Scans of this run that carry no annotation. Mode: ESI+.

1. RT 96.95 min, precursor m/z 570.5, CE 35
371.1 999
553.0 299

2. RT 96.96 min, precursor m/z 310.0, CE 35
201.9 60
203.9 102
244.0 205
245.9 373
246.9 54
267.9 448
282.0 999
309.9 960

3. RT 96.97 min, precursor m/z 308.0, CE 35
201.9 162
209.0 50
243.9 547
244.9 79
265.8 382
279.8 999
290.1 56
307.9 803

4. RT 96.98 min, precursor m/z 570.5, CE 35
371.1 999
541.5 51
553.0 294

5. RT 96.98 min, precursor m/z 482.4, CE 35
283.1 749
465.0 999

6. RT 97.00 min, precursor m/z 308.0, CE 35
201.9 143
207.9 52
209.0 48
244.0 567
245.1 80
265.9 420
279.9 999
290.1 70
307.9 925

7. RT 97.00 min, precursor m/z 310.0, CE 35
201.9 44
203.9 106
244.0 183
245.9 363
247.0 51
267.8 414
281.9 999
309.9 889

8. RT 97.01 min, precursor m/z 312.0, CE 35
203.8 83
206.0 57
245.9 363
246.9 59
248.0 180
269.9 381
283.9 999
293.9 66
311.9 656

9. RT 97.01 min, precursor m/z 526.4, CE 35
327.1 999
509.1 518

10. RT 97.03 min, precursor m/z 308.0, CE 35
201.9 166
207.9 42
209.0 42
243.9 576
245.0 90
265.8 458
279.9 999
290.1 54
307.9 859

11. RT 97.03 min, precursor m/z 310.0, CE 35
201.9 56
203.9 114
243.9 202
246.0 382
247.1 45
267.8 476
281.9 999
309.9 878

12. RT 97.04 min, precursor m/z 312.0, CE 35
203.9 89
206.0 73
245.9 390
247.0 46
247.9 167
269.9 421
283.9 999
294.1 111
311.9 760

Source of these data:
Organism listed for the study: Solanum lycopersicum
Mass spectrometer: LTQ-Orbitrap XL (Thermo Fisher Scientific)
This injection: isolate: KTP001; organism: Solanum lycopersicum; dev stage: stage 3 fruit; tissue: fruit
Dataset: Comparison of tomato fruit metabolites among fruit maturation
